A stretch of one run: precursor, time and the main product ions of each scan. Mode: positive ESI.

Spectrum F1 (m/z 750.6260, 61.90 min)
626.584 16
186.077 10
185.077 25
184.073 100

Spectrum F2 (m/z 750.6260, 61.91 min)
732.567 3
707.535 3
626.630 33
609.630 4
392.324 2
390.248 6
387.264 4
364.242 10
185.948 10
184.952 30
183.991 100

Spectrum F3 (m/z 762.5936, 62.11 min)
744.789 2
663.669 3
638.666 2
621.699 3
577.632 28
186.010 5
184.976 13
184.009 100

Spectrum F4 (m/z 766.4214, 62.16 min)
749.646 4
748.749 4
723.626 100
707.595 58
668.588 15
643.665 4
642.725 4
641.716 4
625.650 13
603.751 3
428.404 2
414.256 4
406.409 2
184.003 8

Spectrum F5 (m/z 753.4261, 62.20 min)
735.734 23
710.595 100
709.611 97
655.685 18
629.644 20
628.746 20
612.613 22
414.309 14
393.320 61
392.298 70
365.355 8
364.239 12
362.321 18
361.289 18

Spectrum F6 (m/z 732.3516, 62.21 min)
715.820 2
714.782 9
713.799 4
676.298 2
633.834 2
591.669 98
394.401 19
393.318 24
392.372 19
365.336 7
340.408 3
339.401 2
184.943 2
184.028 100

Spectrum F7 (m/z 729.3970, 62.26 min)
712.585 65
711.974 100
709.852 16
670.450 16
669.674 35
609.702 19
427.271 16
409.292 14
390.358 46
364.333 15
352.374 88
342.143 23
339.406 24
337.379 19

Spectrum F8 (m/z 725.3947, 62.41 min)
709.004 3
708.314 49
707.324 8
706.301 3
351.364 100
340.007 20
333.330 24

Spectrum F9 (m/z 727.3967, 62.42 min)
710.511 100
709.751 32
708.749 8
707.607 12
669.761 9
668.599 21
552.536 9
350.807 6
342.118 24
341.091 16
340.037 31
334.347 12
333.390 46
180.147 13

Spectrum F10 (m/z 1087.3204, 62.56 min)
1070.395 21
1069.315 38
1052.236 32
1038.241 100
1037.146 18
1027.397 23
1021.060 19
504.227 26
503.234 30
498.492 17
430.211 27
429.133 56
356.079 26
355.114 38

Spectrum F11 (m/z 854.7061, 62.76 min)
691.631 6
690.629 3
671.612 7
501.755 2
486.326 4
485.325 6
447.037 2
186.077 3
185.076 3
184.073 100
164.848 3
146.982 4
125.000 7
120.966 3

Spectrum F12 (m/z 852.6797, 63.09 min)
793.671 31
770.645 11
711.685 100
653.651 11
185.028 8
183.964 28

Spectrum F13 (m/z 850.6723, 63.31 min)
791.670 30
790.693 4
709.688 100
667.677 2
651.558 4
183.960 40

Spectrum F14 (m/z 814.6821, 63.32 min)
796.794 20
795.824 7
755.647 10
754.700 15
753.586 3
690.695 3
689.877 2
673.705 52
629.669 17
620.617 2
184.980 11
184.030 100

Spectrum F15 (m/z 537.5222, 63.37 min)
520.213 5
519.537 10
297.300 47
281.263 100
239.283 15
225.189 39
183.146 10
169.109 21
155.039 26
141.053 23
127.006 13
123.119 5
113.085 9
99.124 11

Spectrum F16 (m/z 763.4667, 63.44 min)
746.484 23
745.848 15
665.612 8
639.698 7
622.751 6
621.602 8
507.122 7
506.101 6
407.367 100
389.377 40
321.950 22
283.029 6
184.992 5
183.949 45

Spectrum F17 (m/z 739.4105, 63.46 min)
722.562 30
721.909 25
720.830 4
641.734 17
640.626 13
619.759 26
618.680 18
615.679 9
614.719 14
593.675 12
592.634 23
365.357 100
347.316 27
340.069 21

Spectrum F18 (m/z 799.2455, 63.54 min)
781.840 7
780.777 6
756.749 3
755.783 6
740.722 20
739.654 100
738.788 17
658.742 8
657.743 10
615.701 3
593.704 4
591.766 4
184.942 5
184.028 80

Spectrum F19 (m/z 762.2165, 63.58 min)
621.697 37
620.715 100
507.193 40
506.204 23
505.158 38
433.211 13
432.134 13
431.232 24
284.107 13
283.045 40
282.039 22
281.032 26
184.998 14
184.007 69

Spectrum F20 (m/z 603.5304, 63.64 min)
585.612 100

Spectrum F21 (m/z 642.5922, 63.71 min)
642.588 100
634.391 5
625.617 81
624.763 47
607.673 61
606.647 7
537.563 6
383.310 5
369.428 6
343.384 20
342.363 31
341.412 35
340.246 18
339.397 7

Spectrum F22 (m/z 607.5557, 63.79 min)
590.601 8
589.592 100
588.876 9
551.323 64
341.319 7
339.260 38
323.288 21
309.282 17
269.270 7
268.299 8
267.298 9
266.214 14
265.306 14
247.221 5

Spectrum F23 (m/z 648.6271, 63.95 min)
648.619 60
631.571 10
630.646 100
618.731 3
612.569 3
593.455 2
592.459 3
588.350 2

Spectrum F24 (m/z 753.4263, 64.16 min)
736.393 28
735.586 7
379.324 100
361.348 35
339.981 21

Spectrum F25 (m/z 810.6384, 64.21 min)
792.691 16
752.579 9
751.602 100
750.693 12
669.681 70
630.688 11
627.602 11
474.400 57
472.392 8
446.374 8
420.328 5
419.404 10
392.318 23
337.309 7

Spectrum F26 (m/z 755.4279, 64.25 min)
738.370 73
737.753 28
736.498 7
451.347 2
381.429 66
380.353 52
379.289 100
363.340 25
362.427 11
361.348 32
341.969 27
341.008 13
340.062 17
141.065 2

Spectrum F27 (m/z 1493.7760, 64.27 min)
1476.043 76
1475.355 84
1434.129 90
1322.067 85
1196.267 60
1029.335 48
973.779 66
948.942 64
919.657 59
897.939 55
891.709 91
875.754 73
719.210 100
577.769 92

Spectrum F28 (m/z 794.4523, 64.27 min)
751.561 6
735.529 14
670.611 3
611.542 3
589.559 4
307.300 4
185.077 3
184.073 100
164.008 5
146.982 13
124.999 2
120.966 3

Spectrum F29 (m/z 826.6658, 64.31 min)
808.899 3
783.705 15
767.683 48
766.688 6
725.676 3
685.674 12
664.938 3
627.599 11
184.775 2
183.963 100

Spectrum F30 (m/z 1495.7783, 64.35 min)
1478.164 75
1463.146 100
1324.209 24
1178.586 79
1172.255 26
1111.304 25
1087.847 40
922.467 78
921.761 25
875.515 27
873.484 42
850.566 24
791.760 22
761.923 28

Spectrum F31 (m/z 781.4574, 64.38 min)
763.726 12
738.636 72
737.645 100
722.676 29
721.518 29
683.740 36
657.714 21
656.730 58
640.724 76
639.702 23
421.362 15
420.395 13
393.420 12
392.344 15

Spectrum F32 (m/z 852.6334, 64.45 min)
711.627 20
425.398 20
330.279 2
203.179 3
184.073 100
125.000 3
119.085 2
95.085 3

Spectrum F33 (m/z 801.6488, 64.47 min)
783.772 9
759.735 4
660.630 6
185.047 9
183.975 100

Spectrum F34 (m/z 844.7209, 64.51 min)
826.686 20
801.760 4
786.715 5
785.604 21
784.771 4
703.694 3
690.628 4
683.312 3
682.662 100
660.228 3
659.618 77
186.035 5
184.982 8
183.965 40

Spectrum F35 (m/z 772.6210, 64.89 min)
755.618 6
754.645 24
729.550 7
713.674 8
631.803 13
448.415 10
434.424 33
420.393 6
406.369 10
395.395 10
392.375 27
381.461 8
378.296 26
184.011 100

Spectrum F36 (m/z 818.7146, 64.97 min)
800.797 17
759.690 5
677.709 3
633.686 16
186.008 5
184.977 20
183.989 100

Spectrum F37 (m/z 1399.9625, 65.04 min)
1383.486 52
1382.264 75
1356.872 42
1346.700 44
1342.215 39
1281.858 43
1235.941 50
851.562 70
850.801 63
849.666 68
834.183 62
822.749 66
794.757 39
547.442 100

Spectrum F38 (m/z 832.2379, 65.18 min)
415.036 23
400.984 11
359.028 16
355.069 100
341.017 25
299.061 29
285.009 17
281.051 44
266.998 11
239.095 13
225.043 15
221.084 46
184.073 19
149.045 28

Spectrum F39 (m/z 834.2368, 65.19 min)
417.034 18
357.067 66
356.070 48
355.070 100
341.017 27
299.061 37
285.009 23
283.048 20
281.051 55
239.095 20
225.042 19
221.084 63
184.073 25
149.045 44

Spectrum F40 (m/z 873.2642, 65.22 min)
855.798 14
854.752 21
829.568 9
815.799 5
814.672 39
813.641 100
812.686 10
688.746 6
687.763 12
644.405 4
599.541 43
492.420 12
309.244 7
184.081 9

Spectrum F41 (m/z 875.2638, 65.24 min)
857.803 5
856.840 7
832.649 12
831.758 12
816.638 60
815.633 100
752.710 3
751.701 3
734.728 14
733.640 17
690.664 19
689.759 9
601.543 15
600.489 3

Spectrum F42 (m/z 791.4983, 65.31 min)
774.302 27
772.908 5
731.668 4
693.659 5
667.725 11
650.736 3
645.583 8
606.630 54
605.644 7
435.450 100
417.431 49
321.947 19
185.028 4
183.983 21

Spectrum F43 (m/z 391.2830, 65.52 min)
374.272 3
373.307 11
294.329 25
279.125 97
261.030 17
166.956 21
148.958 100
113.032 34
71.012 13

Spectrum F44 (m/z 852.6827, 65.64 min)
794.461 2
793.696 56
792.720 11
711.726 72
672.885 4
669.699 4
653.684 4
183.963 100

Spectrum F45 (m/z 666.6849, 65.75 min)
658.141 10
649.650 44
648.668 100
631.643 21
630.601 5
624.731 8
610.412 58
609.542 22
608.858 22
606.897 9
554.486 8
542.595 15
485.472 6
311.279 56

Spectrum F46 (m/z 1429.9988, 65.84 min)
1413.576 28
1411.577 67
1335.091 40
1300.233 58
1212.194 32
982.414 32
962.864 34
883.489 49
853.614 36
847.646 26
602.548 26
577.740 33
576.634 100
575.584 45

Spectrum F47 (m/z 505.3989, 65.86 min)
496.820 16
488.458 34
487.448 100
459.510 7
447.338 9
445.449 7
423.419 5
393.476 7
365.439 6
323.400 7
193.123 6
165.209 4
151.087 10
123.103 5

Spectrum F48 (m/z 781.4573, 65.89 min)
764.414 21
763.772 6
762.800 3
656.688 4
407.397 100
389.414 38
340.004 15

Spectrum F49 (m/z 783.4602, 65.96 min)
766.425 46
765.522 26
764.437 6
724.541 16
723.532 26
409.436 69
408.470 83
407.434 100
391.425 33
390.426 27
389.421 46
342.055 18
341.081 10
340.009 20

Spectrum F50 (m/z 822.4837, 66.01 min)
805.580 3
804.852 5
779.654 8
763.578 100
724.620 3
549.574 4
440.755 3
184.046 34

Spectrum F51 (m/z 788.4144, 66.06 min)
770.904 5
769.825 4
647.727 100
603.689 5
450.462 2
449.505 3
448.459 2
396.361 4
395.412 3
394.396 2
393.335 5
392.381 5
185.029 3
184.016 80

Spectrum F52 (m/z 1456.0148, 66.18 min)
1438.257 53
1437.523 42
1425.565 53
1396.092 31
1303.733 38
881.719 30
877.612 51
866.583 37
865.655 25
852.756 100
851.599 42
850.589 26
849.458 31
602.990 39

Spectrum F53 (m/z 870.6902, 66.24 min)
852.932 12
851.928 5
834.921 3
827.631 2
812.742 5
811.690 8
810.703 3
769.620 4
685.737 4
606.646 3
504.467 2
184.004 100

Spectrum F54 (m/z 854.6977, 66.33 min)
837.772 2
836.832 7
836.031 2
811.674 32
810.742 5
795.701 15
794.681 5
713.750 29
655.647 5
185.001 3
183.997 100

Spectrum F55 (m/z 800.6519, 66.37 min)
782.799 21
741.662 20
740.715 21
659.630 9
504.543 6
488.503 6
462.468 23
423.486 6
409.487 5
406.344 14
392.359 17
378.320 14
364.302 9
184.013 100

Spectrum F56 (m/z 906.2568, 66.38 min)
429.088 31
415.036 18
400.984 17
359.028 56
355.070 99
341.017 81
299.061 32
285.010 25
281.051 49
239.095 18
225.043 31
221.084 65
184.073 100
149.045 39

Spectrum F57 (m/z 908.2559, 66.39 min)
361.025 29
359.028 49
357.067 51
356.070 42
355.069 100
343.015 43
342.017 35
341.017 78
299.061 36
285.009 28
281.051 57
225.043 45
221.084 84
149.045 68

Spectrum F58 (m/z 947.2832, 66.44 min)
929.977 94
929.062 100
911.959 19
911.010 27
903.907 22
888.770 45
887.732 75
886.671 39
862.727 21
858.838 17
836.669 19
815.883 22
664.531 49
612.331 16

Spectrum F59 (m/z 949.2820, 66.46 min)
932.918 25
931.883 100
930.819 74
913.793 15
891.690 30
890.679 34
889.659 23
888.833 16
888.083 17
871.021 16
867.751 24
866.766 30
863.861 35
583.708 16

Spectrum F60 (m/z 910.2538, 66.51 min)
893.063 19
824.694 14
433.056 33
432.077 38
431.127 100
430.070 41
429.177 38
359.116 13
358.034 19
357.073 38
356.054 25
355.056 29
343.089 14
341.026 12

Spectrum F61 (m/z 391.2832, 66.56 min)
373.371 13
279.126 98
261.097 22
167.021 21
148.970 100
113.052 33

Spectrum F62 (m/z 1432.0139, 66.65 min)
1413.847 100
1396.294 36
1374.165 32
1372.264 52
1369.297 34
1359.609 31
1358.360 52
1285.416 41
1176.856 36
1098.109 30
871.723 55
851.541 60
603.784 37
575.626 49

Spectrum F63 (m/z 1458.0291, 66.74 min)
1440.292 59
881.683 48
880.618 53
879.594 42
878.790 41
871.707 33
857.747 32
853.554 52
852.545 66
851.477 37
604.768 48
603.613 70
602.549 100
575.790 35

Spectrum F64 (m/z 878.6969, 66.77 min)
860.809 5
860.103 3
835.603 4
819.663 31
818.717 9
796.582 2
737.745 7
695.694 3
604.560 31
603.630 5
592.472 3
579.559 3
275.013 3
183.946 100

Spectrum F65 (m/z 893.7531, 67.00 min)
524.574 12
365.797 2
185.077 7
184.073 100
146.982 17
125.000 6

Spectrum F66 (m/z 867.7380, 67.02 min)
808.667 3
782.573 3
726.643 3
723.496 4
684.677 5
684.583 9
683.656 3
662.615 8
599.497 6
207.998 2
185.077 10
184.073 100
177.792 2
146.982 25

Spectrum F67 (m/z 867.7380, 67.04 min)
850.795 3
849.875 21
824.668 13
809.710 9
808.714 100
807.756 18
782.665 37
744.753 5
743.787 12
726.754 9
684.758 10
683.706 3
475.473 4
184.069 6

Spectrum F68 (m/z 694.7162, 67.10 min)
685.723 14
677.627 31
676.751 100
659.544 9
658.625 7
636.743 66
636.068 8
631.717 8
613.546 7
597.648 8
571.484 7
467.483 6
409.262 7
311.378 8

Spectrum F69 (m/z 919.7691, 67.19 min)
872.994 5
863.421 5
832.589 11
701.871 5
681.865 6
639.141 15
572.077 4
508.559 6
316.316 5
262.157 5
185.077 8
184.073 100
146.981 9
134.848 5

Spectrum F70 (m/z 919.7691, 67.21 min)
902.806 44
901.737 100
888.538 21
884.232 18
861.761 45
860.668 80
859.665 44
842.984 17
837.649 32
832.598 51
663.706 17
639.312 51
637.522 24
591.550 33

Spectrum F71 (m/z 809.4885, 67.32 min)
792.474 14
791.836 6
750.624 3
749.543 4
435.418 100
417.474 44
416.854 3
339.975 16

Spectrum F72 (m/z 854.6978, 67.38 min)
837.726 3
836.908 8
835.826 3
811.703 4
796.629 3
795.693 20
794.602 4
713.742 8
691.734 2
655.682 4
592.489 2
183.996 100

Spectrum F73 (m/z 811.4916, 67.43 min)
794.508 35
793.798 13
767.826 5
752.629 4
751.676 26
627.813 5
435.527 100
434.761 9
419.516 58
342.027 25
341.079 13
340.068 16
292.340 4
277.073 4

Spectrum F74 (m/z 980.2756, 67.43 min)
415.035 30
360.028 33
359.028 50
356.070 43
355.069 75
342.018 39
341.017 76
299.061 56
282.051 31
281.051 100
225.043 49
221.084 79
149.045 71
147.065 25

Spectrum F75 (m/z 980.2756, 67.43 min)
429.088 26
415.036 44
400.984 22
359.028 65
355.070 91
341.017 92
299.061 66
285.009 30
281.051 100
239.095 28
225.043 47
221.084 95
149.045 65
147.065 25

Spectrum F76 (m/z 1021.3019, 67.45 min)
1012.468 16
1004.021 84
1003.018 71
985.892 15
977.790 19
963.753 17
962.642 100
961.487 72
866.971 16
851.837 21
660.743 18
631.989 15
525.733 20
390.122 15

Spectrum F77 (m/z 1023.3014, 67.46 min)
1006.051 90
1005.072 100
977.217 49
965.081 59
963.739 31
949.093 28
916.766 27
852.373 24
843.499 27
841.869 35
839.664 27
838.804 28
741.180 26
709.464 26

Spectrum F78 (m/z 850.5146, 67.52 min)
791.592 52
667.599 18
645.617 22
274.969 2
185.078 3
184.073 100
146.982 38
124.999 2
97.101 3

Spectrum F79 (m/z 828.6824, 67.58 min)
811.604 2
810.773 5
769.638 2
768.796 2
687.739 4
183.954 100

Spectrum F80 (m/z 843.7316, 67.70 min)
825.820 34
783.870 3
719.743 5
702.793 6
697.802 3
524.578 2
184.890 4
184.000 100

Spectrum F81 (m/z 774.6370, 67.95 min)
757.716 7
756.595 15
732.562 2
731.476 11
714.655 2
633.724 7
538.642 7
390.236 7
184.875 2
183.944 100

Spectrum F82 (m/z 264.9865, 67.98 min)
264.987 47
247.242 3
224.979 20
223.978 77
222.977 100
221.993 3

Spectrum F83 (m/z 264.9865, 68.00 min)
247.157 100
222.228 5
219.212 5
209.200 5
207.060 5
206.149 14
205.161 6
195.048 5
177.090 8
149.056 6
137.099 6
135.127 5
123.047 5
109.059 7

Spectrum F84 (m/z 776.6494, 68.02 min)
759.736 8
758.768 20
758.121 3
733.617 5
652.572 3
635.698 5
591.627 10
577.620 3
520.566 3
392.369 18
390.102 4
385.241 7
184.931 3
183.943 100

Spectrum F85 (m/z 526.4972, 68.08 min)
526.498 100
507.569 1
297.334 1
296.331 1
269.303 1
268.300 1

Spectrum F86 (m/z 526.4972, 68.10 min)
509.409 100
508.365 49

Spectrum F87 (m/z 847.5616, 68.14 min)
830.678 19
829.873 56
829.234 17
788.709 22
662.649 89
661.674 12
491.490 100
473.504 66
423.422 16
409.392 10
395.444 13
367.316 11
322.043 12
183.981 47

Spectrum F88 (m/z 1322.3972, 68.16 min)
1306.298 5
1305.222 6
1288.570 3
1274.377 100
1273.293 11
1265.220 3
1263.149 6
1245.359 4
1235.552 3
1163.659 5
1161.223 3
1052.359 7
893.248 3
724.576 4

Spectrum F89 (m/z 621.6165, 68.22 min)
603.680 28
365.373 100
347.372 74
309.321 58
297.359 53
253.300 18
239.165 44
225.171 40
211.244 32
197.095 37
183.098 30
169.066 37
155.101 23
141.108 25

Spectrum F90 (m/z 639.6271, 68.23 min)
622.545 33
621.649 100
603.676 5
583.275 16
581.672 5
579.482 12
552.681 7
521.567 7
509.453 6
339.386 6
313.245 29
283.270 6
201.115 16
173.161 8

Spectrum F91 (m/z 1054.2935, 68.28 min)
415.037 29
400.984 18
359.028 42
355.069 100
341.017 61
299.061 52
285.009 29
281.051 77
266.998 16
239.094 21
225.043 44
221.084 81
207.032 16
149.045 49

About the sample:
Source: Homo sapiens
MS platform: LTQ Orbitrap Velos
Time: 3 hours
Material: Calu-3 2B4 cells
Treatment: MERS-CoV delta35 mutant infection
Method: lipidomics, positive mode
Study: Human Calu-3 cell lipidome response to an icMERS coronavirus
